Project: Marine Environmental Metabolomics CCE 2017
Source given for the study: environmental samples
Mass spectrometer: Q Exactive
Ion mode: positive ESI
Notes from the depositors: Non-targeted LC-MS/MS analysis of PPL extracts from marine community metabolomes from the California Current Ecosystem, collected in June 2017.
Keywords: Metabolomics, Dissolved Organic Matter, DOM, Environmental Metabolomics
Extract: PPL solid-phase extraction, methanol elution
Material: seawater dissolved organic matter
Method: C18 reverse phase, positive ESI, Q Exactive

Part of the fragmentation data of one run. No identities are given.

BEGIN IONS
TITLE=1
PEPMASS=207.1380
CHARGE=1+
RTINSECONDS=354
207.137 54
189.127 10
189.091 16
189.055 8
161.133 16
161.096 19
151.075 12
149.096 13
147.117 15
147.081 9
133.101 15
123.117 40
123.081 9
119.086 19
109.065 8
107.086 9
105.070 11
85.029 100
END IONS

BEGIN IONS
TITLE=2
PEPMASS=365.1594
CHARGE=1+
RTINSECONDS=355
365.159 100
347.185 27
347.150 73
329.175 34
329.138 44
319.154 43
301.180 26
301.143 66
283.169 26
283.133 30
273.148 40
259.132 25
255.138 31
241.122 23
227.143 23
213.128 23
171.117 26
159.117 23
END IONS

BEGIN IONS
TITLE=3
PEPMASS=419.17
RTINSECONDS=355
419.168 100
401.206 13
401.153 19
383.187 9
383.145 16
373.164 12
355.191 13
355.154 20
337.142 12
327.158 11
309.185 8
309.148 12
253.122 8
161.096 8
159.081 8
157.101 8
123.081 8
109.065 8
END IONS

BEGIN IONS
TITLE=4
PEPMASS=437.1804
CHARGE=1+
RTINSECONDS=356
437.177 100
419.167 48
401.154 40
391.176 27
373.163 37
355.192 27
355.154 36
327.159 35
313.143 22
267.138 28
227.108 24
197.132 22
173.097 29
149.097 22
123.080 23
119.086 21
109.065 24
83.049 22
END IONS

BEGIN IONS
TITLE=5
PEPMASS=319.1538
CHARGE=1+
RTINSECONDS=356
319.154 100
301.180 21
301.144 47
283.166 13
283.133 12
273.149 42
259.132 15
255.138 30
241.123 14
231.139 14
227.143 23
213.127 23
185.132 20
175.112 15
171.117 19
159.117 14
157.101 17
145.101 14
END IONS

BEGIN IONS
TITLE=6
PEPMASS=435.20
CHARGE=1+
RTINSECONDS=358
417.200 82
417.143 88
399.183 86
389.157 50
371.190 100
371.145 77
353.175 80
353.137 47
325.179 57
311.127 55
145.101 48
135.080 51
133.101 49
119.085 49
109.065 47
107.086 54
95.049 51
93.070 57
END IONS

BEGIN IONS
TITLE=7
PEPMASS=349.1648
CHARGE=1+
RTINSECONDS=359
349.164 100
331.190 16
331.154 57
313.143 28
303.159 41
285.148 46
267.138 21
257.154 30
243.138 24
241.160 17
239.144 20
225.128 17
215.107 18
197.132 18
187.112 19
171.117 20
157.102 22
107.086 17
END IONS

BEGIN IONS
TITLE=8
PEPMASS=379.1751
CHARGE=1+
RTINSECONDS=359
379.176 100
361.164 60
343.155 41
333.170 40
319.154 18
315.159 53
301.143 21
297.148 30
287.164 25
273.149 20
269.153 30
255.138 21
241.123 21
227.143 20
173.096 19
171.117 22
157.101 18
145.102 18
END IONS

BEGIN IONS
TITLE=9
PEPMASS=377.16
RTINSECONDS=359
377.158 100
359.186 12
359.149 23
341.176 9
341.138 12
331.191 7
331.154 16
313.179 12
313.143 17
295.168 8
295.132 8
285.148 13
271.134 7
267.138 9
257.153 7
253.123 7
197.133 8
171.117 7
END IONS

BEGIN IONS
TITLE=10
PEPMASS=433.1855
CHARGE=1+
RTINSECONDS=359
433.190 100
415.216 12
415.174 27
397.162 25
387.181 13
379.193 11
369.171 23
351.194 15
351.160 17
327.158 11
323.164 14
309.148 11
305.153 11
157.101 13
143.086 11
135.080 11
109.065 15
107.086 13
END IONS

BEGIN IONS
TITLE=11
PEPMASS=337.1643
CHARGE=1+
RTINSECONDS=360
337.164 100
319.154 90
301.143 56
291.159 52
273.148 72
259.133 27
255.138 36
245.153 36
231.138 42
229.158 25
227.144 31
217.123 28
213.127 31
189.128 24
185.133 29
171.117 30
159.117 26
107.085 30
END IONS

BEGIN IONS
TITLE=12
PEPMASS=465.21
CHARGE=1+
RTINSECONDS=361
447.347 66
447.155 91
429.194 62
411.180 65
401.196 71
401.159 75
173.096 60
171.117 64
133.086 68
123.081 58
121.101 58
121.065 64
119.086 56
109.065 57
107.086 79
95.086 57
89.060 100
83.049 59
END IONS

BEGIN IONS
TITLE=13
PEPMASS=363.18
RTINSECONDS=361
363.180 100
345.170 62
345.132 28
327.159 36
317.175 32
317.138 24
303.159 20
299.164 47
299.127 23
285.148 19
281.153 23
271.165 17
271.135 19
257.154 17
253.159 15
229.122 17
171.117 19
157.101 15
END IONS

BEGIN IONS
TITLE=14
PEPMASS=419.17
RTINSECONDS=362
419.166 100
401.204 15
401.152 19
383.189 8
373.207 9
373.161 13
357.167 8
355.190 13
355.157 13
337.180 8
337.141 9
327.158 12
309.146 11
295.131 9
281.152 8
267.136 9
107.086 8
93.070 9
END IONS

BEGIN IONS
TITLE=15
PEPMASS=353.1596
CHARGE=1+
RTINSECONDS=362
353.157 99
335.148 91
317.174 32
317.138 73
307.153 55
293.138 26
289.144 100
275.127 37
271.133 55
261.148 38
247.133 32
243.138 60
229.123 48
215.143 27
201.127 28
187.112 30
161.096 27
119.086 27
END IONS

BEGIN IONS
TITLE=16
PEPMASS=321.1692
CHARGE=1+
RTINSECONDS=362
321.169 100
303.159 65
303.123 28
285.148 35
275.164 32
275.128 22
261.148 21
257.154 48
257.118 22
243.138 32
229.123 25
215.143 22
215.108 18
201.128 19
173.133 20
173.096 20
171.117 20
119.086 18
END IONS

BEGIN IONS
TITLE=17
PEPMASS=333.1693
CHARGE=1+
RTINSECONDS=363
333.169 100
315.159 82
315.123 32
297.148 27
287.164 52
287.128 26
273.149 24
269.154 53
269.118 18
255.138 23
241.158 20
241.123 27
227.143 20
213.127 20
199.112 20
185.133 18
171.117 21
157.101 26
END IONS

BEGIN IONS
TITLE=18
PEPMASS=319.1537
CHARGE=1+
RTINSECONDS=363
319.153 100
301.180 19
301.144 46
283.169 14
283.133 18
273.149 41
259.132 22
255.138 26
245.154 15
227.143 24
213.127 22
199.112 15
185.133 17
173.132 13
171.117 21
159.116 13
157.102 18
145.101 13
END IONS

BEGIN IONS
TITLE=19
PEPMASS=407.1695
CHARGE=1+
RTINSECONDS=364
407.169 100
389.198 23
389.154 39
371.189 23
371.145 24
361.165 26
343.191 20
343.155 28
325.180 21
325.150 22
315.158 21
297.148 22
283.133 17
269.154 19
255.138 17
241.122 16
199.112 17
157.101 19
END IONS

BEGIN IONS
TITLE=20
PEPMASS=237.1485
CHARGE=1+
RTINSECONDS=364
237.149 100
219.138 10
181.086 17
177.127 10
173.133 3
163.075 10
159.117 30
139.076 4
137.060 6
135.080 6
133.101 3
131.086 5
121.065 6
119.086 3
109.065 5
107.085 3
99.044 4
93.070 4
END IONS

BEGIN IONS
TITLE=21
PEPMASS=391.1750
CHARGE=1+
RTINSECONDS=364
391.174 69
373.202 7
373.166 26
373.126 9
355.154 14
345.171 17
331.155 8
327.159 26
309.149 11
299.164 12
285.148 11
281.153 10
267.138 9
229.123 8
215.107 7
167.034 11
157.101 8
149.024 100
END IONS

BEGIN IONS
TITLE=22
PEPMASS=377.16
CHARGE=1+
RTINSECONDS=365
377.158 100
359.187 19
359.149 35
341.176 15
341.138 17
331.154 30
313.180 15
313.143 26
295.133 11
285.148 20
271.133 12
267.138 15
243.138 11
239.144 11
225.128 13
171.117 10
157.102 11
107.086 12
END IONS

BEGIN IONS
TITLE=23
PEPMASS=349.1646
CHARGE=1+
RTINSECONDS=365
349.164 100
331.191 24
331.154 69
313.143 33
303.159 52
289.143 19
285.148 56
267.138 24
257.154 38
243.138 29
239.143 18
229.122 20
225.128 20
173.096 18
171.117 19
157.101 19
145.101 18
119.086 20
END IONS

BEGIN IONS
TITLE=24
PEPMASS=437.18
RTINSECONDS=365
437.176 100
419.166 62
401.206 31
401.152 43
393.162 33
391.176 34
373.164 57
355.191 23
355.153 28
327.159 30
309.148 21
184.087 26
165.091 21
159.117 25
123.080 24
121.101 21
119.086 21
109.065 21
END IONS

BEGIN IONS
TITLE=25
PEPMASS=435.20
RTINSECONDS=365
417.200 100
417.153 100
399.183 93
371.188 92
371.143 63
353.175 90
343.192 48
325.141 47
311.163 48
307.168 54
283.132 55
159.117 48
157.102 59
147.081 53
135.080 58
133.101 49
119.086 59
107.086 47
END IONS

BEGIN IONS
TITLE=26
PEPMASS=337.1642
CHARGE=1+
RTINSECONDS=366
337.164 100
319.154 76
301.143 51
291.159 50
273.148 79
259.133 29
255.138 32
245.154 44
231.138 46
227.143 32
217.122 30
213.127 28
185.133 33
171.117 29
157.101 27
145.101 25
133.101 27
119.086 26
END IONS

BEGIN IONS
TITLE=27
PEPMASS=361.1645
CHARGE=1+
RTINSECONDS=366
361.164 100
343.192 9
343.155 36
325.144 13
315.159 25
301.143 10
299.100 9
297.184 10
297.148 24
269.154 17
255.138 15
251.144 11
241.121 9
227.143 9
171.116 8
157.101 10
119.086 9
107.086 8
END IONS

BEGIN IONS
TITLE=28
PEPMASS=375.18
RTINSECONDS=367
375.180 100
357.171 35
357.133 18
339.160 16
329.176 24
329.138 20
311.164 33
311.127 12
297.149 14
283.169 18
269.151 16
269.117 13
223.148 13
211.112 13
171.117 17
157.102 15
135.080 15
133.102 12
END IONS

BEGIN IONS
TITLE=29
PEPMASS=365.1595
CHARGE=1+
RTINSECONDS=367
365.158 100
347.187 48
347.149 88
329.175 50
329.138 54
319.154 68
301.179 39
301.143 81
283.169 30
283.132 35
273.148 45
259.133 33
257.154 27
255.138 44
241.123 30
231.138 30
185.133 27
171.117 32
END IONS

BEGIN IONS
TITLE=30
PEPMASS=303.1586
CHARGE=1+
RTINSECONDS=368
303.160 100
285.150 22
285.114 12
267.139 10
257.153 27
257.115 10
243.138 18
239.143 12
229.158 10
229.121 10
219.102 32
215.107 10
211.148 10
197.133 13
173.096 9
171.117 12
169.101 10
157.102 14
END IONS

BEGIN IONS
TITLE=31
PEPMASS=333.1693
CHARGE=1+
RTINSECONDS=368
333.170 100
315.159 91
315.123 27
297.148 28
297.086 29
287.164 53
287.128 26
273.148 17
269.153 48
241.159 26
227.143 24
199.112 22
197.133 17
185.133 18
171.117 21
159.117 18
157.101 23
119.086 20
END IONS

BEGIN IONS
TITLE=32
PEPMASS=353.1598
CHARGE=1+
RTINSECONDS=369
353.159 77
335.186 37
335.149 100
317.175 43
317.138 74
307.153 57
289.143 86
271.132 48
261.149 43
247.132 35
245.154 33
243.138 59
229.123 40
201.128 33
187.112 39
159.117 40
133.101 33
119.086 33
END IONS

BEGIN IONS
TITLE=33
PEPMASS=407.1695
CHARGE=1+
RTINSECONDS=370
407.168 100
389.204 20
389.155 33
371.191 18
371.145 18
361.165 19
343.192 21
343.154 29
325.180 16
325.143 17
315.159 17
298.202 19
297.148 21
145.134 16
135.080 14
119.086 16
109.065 17
107.086 15
END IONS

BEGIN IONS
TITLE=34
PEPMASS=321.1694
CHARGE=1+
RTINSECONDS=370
321.170 100
303.159 59
303.122 26
285.149 36
275.164 33
275.128 27
261.148 23
257.154 48
243.138 22
229.122 24
215.143 20
201.128 18
197.133 18
173.132 19
171.117 24
159.117 24
157.101 22
145.102 19
END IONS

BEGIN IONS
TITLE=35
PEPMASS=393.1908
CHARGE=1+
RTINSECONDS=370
393.191 100
375.182 43
375.143 48
357.171 44
357.132 22
347.186 25
347.147 29
329.175 51
329.138 43
311.164 34
311.127 22
301.143 26
283.167 22
283.135 20
255.138 24
171.117 20
121.101 21
107.086 23
END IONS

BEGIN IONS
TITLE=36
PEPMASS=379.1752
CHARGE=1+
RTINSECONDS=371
379.175 100
361.165 63
361.127 17
343.154 51
333.170 36
315.159 58
301.143 21
297.148 38
287.164 25
273.148 25
269.153 36
255.138 22
241.121 18
227.143 18
215.108 18
183.116 20
171.117 19
157.102 20
END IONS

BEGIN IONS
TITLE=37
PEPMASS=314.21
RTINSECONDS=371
314.211 100
297.236 7
280.209 2
255.215 6
254.232 4
237.205 3
215.167 63
214.159 7
213.179 11
212.176 5
200.143 24
187.135 4
186.127 2
171.157 4
170.154 3
153.147 5
152.144 3
88.039 1
END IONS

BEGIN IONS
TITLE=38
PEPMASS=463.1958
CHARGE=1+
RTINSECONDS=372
463.197 100
445.182 26
427.174 20
417.192 16
399.179 22
353.175 21
191.107 16
189.091 16
173.097 16
161.096 16
159.080 16
123.080 17
119.086 20
109.065 16
107.086 22
95.086 18
95.049 15
93.070 20
END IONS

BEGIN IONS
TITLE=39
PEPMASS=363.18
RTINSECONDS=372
363.180 100
345.170 50
345.133 25
327.159 31
317.175 38
317.138 18
299.164 49
299.127 21
289.180 18
281.153 20
271.169 41
271.134 18
257.154 20
253.159 20
197.133 16
187.112 17
171.117 22
157.101 16
END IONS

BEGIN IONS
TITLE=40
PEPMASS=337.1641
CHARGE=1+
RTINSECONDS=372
337.163 94
319.154 100
301.143 59
291.159 51
283.133 29
273.149 81
259.133 29
255.138 44
245.153 51
231.138 34
217.123 25
213.128 28
185.132 29
171.117 27
161.096 24
159.117 26
157.101 27
119.086 25
END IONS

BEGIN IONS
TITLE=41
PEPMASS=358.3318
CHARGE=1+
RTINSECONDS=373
341.160 11
340.321 41
323.185 8
323.148 23
322.310 39
317.136 10
305.138 11
295.153 13
277.143 11
259.134 8
191.144 5
186.185 100
121.102 8
109.101 11
107.086 5
95.086 22
93.070 5
81.070 19
END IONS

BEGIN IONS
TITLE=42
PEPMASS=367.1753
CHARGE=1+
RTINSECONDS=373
367.176 76
349.165 74
349.128 39
332.188 58
331.154 87
321.169 63
303.159 100
289.143 37
285.148 76
275.164 35
261.150 38
257.154 61
243.138 43
229.123 35
187.112 36
159.117 34
145.101 37
117.091 47
END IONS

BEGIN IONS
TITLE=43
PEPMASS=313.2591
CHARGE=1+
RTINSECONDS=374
313.259 100
296.233 12
279.207 4
277.143 3
254.212 14
253.227 9
236.201 6
231.138 4
212.176 36
198.160 4
195.150 4
170.154 11
153.128 3
152.143 14
145.101 3
133.101 3
107.086 3
95.086 3
END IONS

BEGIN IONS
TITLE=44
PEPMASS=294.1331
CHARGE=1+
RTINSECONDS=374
294.134 85
277.142 10
276.161 12
276.123 100
259.097 5
258.113 48
248.128 27
231.102 8
230.117 10
216.103 7
215.107 8
205.122 11
202.123 6
188.070 10
187.112 6
159.117 11
119.086 12
105.070 11
END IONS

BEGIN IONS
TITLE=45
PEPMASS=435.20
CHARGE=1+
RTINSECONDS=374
417.197 96
417.151 56
399.181 77
389.199 44
371.188 100
371.145 52
357.170 44
353.175 79
329.175 47
325.180 63
325.143 45
187.112 42
159.117 47
133.101 52
121.101 50
119.086 47
107.086 60
105.070 42
END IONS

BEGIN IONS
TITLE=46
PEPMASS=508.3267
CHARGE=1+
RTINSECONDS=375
508.329 100
490.317 42
472.306 12
454.293 2
434.327 10
416.315 4
246.186 1
151.075 1
150.128 2
136.112 3
135.080 1
110.096 40
109.065 2
95.049 1
93.070 3
91.054 1
82.065 1
81.070 2
END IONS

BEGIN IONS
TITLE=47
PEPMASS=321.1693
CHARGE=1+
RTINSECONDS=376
321.169 100
303.159 80
303.122 31
285.148 35
275.164 36
275.128 28
257.153 48
243.138 25
229.158 23
229.123 23
215.143 22
201.127 22
187.112 22
173.097 19
171.117 20
159.117 22
157.101 25
133.101 19
END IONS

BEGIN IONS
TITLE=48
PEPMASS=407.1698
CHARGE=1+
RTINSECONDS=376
407.168 100
389.204 28
389.154 35
371.190 21
371.144 18
361.165 25
343.192 21
343.154 32
325.180 15
325.143 19
315.160 17
297.148 19
283.169 15
269.154 13
255.138 14
203.106 13
173.097 13
121.101 14
END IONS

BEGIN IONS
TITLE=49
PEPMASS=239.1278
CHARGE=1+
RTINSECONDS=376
239.127 59
221.117 73
203.107 31
197.117 32
181.086 18
179.107 67
163.075 36
161.096 41
155.107 22
153.091 21
139.075 34
137.096 87
125.096 100
121.065 23
107.086 42
97.065 41
95.086 41
85.029 87
END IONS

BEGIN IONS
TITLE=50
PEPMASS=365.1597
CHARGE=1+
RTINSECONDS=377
365.158 100
347.186 46
347.149 50
329.175 46
329.138 39
319.154 53
301.180 36
301.143 56
283.169 34
283.133 27
273.148 31
259.168 23
259.133 26
255.138 32
213.128 30
159.117 25
145.101 22
119.086 24
END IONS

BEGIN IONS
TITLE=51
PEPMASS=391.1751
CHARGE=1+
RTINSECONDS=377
391.174 84
373.209 8
373.165 27
355.189 10
355.153 16
345.170 22
327.196 9
327.159 28
313.143 9
309.148 10
299.164 13
281.154 10
267.138 11
197.133 10
187.112 8
167.034 13
157.101 9
149.023 100
END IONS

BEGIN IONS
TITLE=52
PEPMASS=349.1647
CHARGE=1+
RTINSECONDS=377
349.164 100
331.191 15
331.154 61
313.179 14
313.143 26
303.159 43
285.184 17
285.148 43
267.138 18
257.154 27
243.138 21
239.144 17
225.128 14
197.132 20
171.117 16
159.117 14
157.101 17
145.101 18
END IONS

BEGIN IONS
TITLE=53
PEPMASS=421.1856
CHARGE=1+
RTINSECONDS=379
421.186 100
403.175 37
385.161 31
375.181 20
367.153 15
357.170 33
339.160 25
329.174 13
315.156 17
311.164 22
297.148 18
283.169 14
173.096 14
171.117 15
135.081 14
121.101 15
109.065 15
107.086 16
END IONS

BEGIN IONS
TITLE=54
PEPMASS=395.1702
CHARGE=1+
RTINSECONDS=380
395.166 68
377.157 97
359.149 62
349.165 41
331.190 37
331.154 100
313.179 40
313.143 50
303.159 35
285.148 63
271.133 36
267.137 33
243.138 36
229.122 32
203.107 33
197.133 32
173.096 38
95.086 36
END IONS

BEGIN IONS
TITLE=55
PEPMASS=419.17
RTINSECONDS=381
419.168 100
401.204 20
401.152 22
383.187 13
373.163 12
355.189 11
355.158 11
337.180 11
327.160 12
309.149 10
171.117 9
133.101 8
119.086 12
109.065 8
107.086 9
105.070 8
95.086 8
93.070 9
END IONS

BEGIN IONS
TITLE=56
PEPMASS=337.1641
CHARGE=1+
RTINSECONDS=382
337.163 100
319.191 24
319.154 82
301.143 52
291.159 52
291.122 28
273.148 79
255.138 33
245.154 45
231.138 36
227.143 26
217.122 29
175.112 27
171.117 24
157.101 24
147.117 26
121.101 23
119.085 25
END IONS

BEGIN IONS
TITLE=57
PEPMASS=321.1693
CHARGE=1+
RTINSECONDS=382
321.169 100
303.159 55
303.127 25
285.148 26
275.164 33
275.129 16
261.148 17
257.154 36
257.126 20
243.138 19
229.159 16
215.143 17
201.127 15
187.112 16
173.132 15
171.117 18
159.117 21
157.101 14
END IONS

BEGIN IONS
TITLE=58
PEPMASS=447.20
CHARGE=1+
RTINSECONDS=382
429.190 87
411.181 82
401.196 78
393.171 61
383.185 100
365.174 82
337.179 60
199.112 65
197.133 55
159.117 56
157.101 63
145.102 55
133.101 71
121.101 59
119.086 70
109.065 80
107.086 61
93.070 56
END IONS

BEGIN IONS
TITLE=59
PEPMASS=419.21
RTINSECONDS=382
419.212 100
401.205 53
401.152 80
383.189 39
373.162 43
355.191 59
355.155 45
337.180 43
327.159 32
313.143 29
309.148 40
281.154 30
225.128 34
213.128 31
145.102 41
133.101 30
119.085 35
93.070 31
END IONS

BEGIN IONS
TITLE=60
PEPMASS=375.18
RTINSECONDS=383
375.180 100
357.208 10
357.170 36
357.133 17
339.159 16
331.152 10
329.175 26
329.138 13
311.164 21
293.154 11
283.169 16
283.133 11
269.153 12
255.137 11
209.133 10
183.117 10
157.101 11
121.101 11
END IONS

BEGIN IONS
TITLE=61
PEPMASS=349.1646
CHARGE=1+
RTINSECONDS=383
349.164 100
331.191 25
331.154 59
313.180 19
313.143 33
303.159 50
289.143 18
285.184 20
285.148 58
271.133 19
267.138 19
257.154 34
243.138 34
229.123 20
225.128 20
171.117 24
159.117 20
157.102 21
END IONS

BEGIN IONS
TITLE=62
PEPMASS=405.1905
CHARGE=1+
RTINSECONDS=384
405.190 100
387.181 42
387.135 20
369.170 27
359.187 21
341.176 28
323.164 15
313.180 11
295.169 11
281.153 12
198.898 14
161.096 13
157.102 11
145.101 12
133.101 11
123.080 11
119.086 14
109.065 11
END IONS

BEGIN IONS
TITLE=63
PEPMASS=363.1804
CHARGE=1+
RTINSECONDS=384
345.170 91
345.133 32
327.159 54
317.175 50
317.138 30
303.158 34
299.163 100
281.154 39
271.169 46
271.133 28
257.153 36
243.138 33
215.107 29
211.148 31
197.132 28
171.117 39
157.101 32
119.086 32
END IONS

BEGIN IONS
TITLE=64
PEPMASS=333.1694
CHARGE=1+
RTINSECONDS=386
333.169 100
315.196 10
315.159 40
315.123 13
297.148 16
287.164 29
287.128 13
273.149 12
269.154 22
241.159 14
227.143 15
213.128 11
185.132 11
183.117 10
171.117 13
159.117 11
157.101 14
145.101 11
END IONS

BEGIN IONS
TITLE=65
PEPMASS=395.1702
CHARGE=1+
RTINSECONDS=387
395.167 100
377.157 67
359.188 37
359.146 56
349.165 46
331.191 32
331.154 75
313.143 48
303.159 34
285.148 47
271.133 33
243.138 41
201.092 32
171.117 37
159.118 36
133.101 36
119.086 32
107.086 42
END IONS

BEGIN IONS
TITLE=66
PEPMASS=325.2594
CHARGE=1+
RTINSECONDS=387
325.260 100
308.233 7
307.153 10
294.217 6
289.143 6
277.191 4
261.148 10
252.196 11
251.212 26
234.185 5
233.154 4
226.192 30
215.143 4
212.176 21
170.154 13
152.144 25
96.081 6
83.049 25
END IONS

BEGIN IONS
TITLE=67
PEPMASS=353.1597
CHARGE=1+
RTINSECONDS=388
353.159 100
335.185 50
335.148 93
317.175 63
317.139 69
307.154 74
289.179 54
289.143 87
271.166 50
271.133 63
261.149 47
247.133 57
243.138 64
229.123 53
201.127 40
159.117 52
145.101 40
107.085 42
END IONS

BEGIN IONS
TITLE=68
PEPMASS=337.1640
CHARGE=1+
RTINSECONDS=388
337.164 100
319.154 84
301.143 39
291.159 54
273.149 64
255.138 28
245.154 37
231.138 33
227.143 26
217.121 27
217.086 25
213.127 23
185.132 28
171.117 24
171.081 27
159.117 28
145.101 23
119.086 25
END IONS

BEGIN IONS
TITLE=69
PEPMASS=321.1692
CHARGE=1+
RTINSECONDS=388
321.169 100
303.158 60
303.122 21
285.148 44
275.164 41
275.128 20
261.148 26
257.153 44
257.119 18
243.138 22
229.158 19
229.123 22
215.144 21
201.128 18
173.133 19
171.117 19
159.117 21
107.086 18
END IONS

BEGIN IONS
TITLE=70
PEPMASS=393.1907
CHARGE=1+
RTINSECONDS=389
393.190 100
375.181 68
375.140 28
357.170 48
347.186 33
339.158 22
329.175 56
329.138 30
315.159 29
311.164 35
287.164 24
283.169 38
283.133 23
269.154 33
255.138 24
171.117 27
145.101 30
107.085 26
END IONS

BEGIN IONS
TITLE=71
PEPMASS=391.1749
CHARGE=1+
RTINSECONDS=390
391.174 65
373.207 14
373.163 23
355.192 8
355.154 11
345.170 15
327.159 17
313.144 8
309.148 9
299.164 11
285.149 9
281.154 9
267.138 8
253.122 8
171.118 9
167.034 10
149.024 100
145.101 8
END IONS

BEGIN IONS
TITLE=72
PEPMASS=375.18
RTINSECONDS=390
375.180 100
357.170 28
339.160 14
329.175 20
329.138 9
315.158 19
311.164 20
297.149 9
283.169 13
269.154 10
265.159 9
255.138 9
209.133 11
171.118 10
157.102 10
119.086 10
107.085 10
83.049 9
END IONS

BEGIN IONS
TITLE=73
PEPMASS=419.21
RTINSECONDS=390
419.212 100
401.204 56
401.150 56
383.188 49
383.147 27
373.165 30
355.194 48
355.154 44
337.179 40
327.159 36
295.133 28
281.154 31
211.112 28
187.112 32
173.096 28
133.101 27
119.086 30
109.065 34
END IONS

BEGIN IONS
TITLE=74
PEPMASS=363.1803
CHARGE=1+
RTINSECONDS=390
363.179 100
345.170 59
345.133 17
327.159 35
317.175 42
299.164 53
285.148 19
281.154 30
271.169 30
257.155 26
255.175 20
253.159 26
243.138 20
239.143 19
215.107 22
213.128 18
173.097 18
171.117 19
END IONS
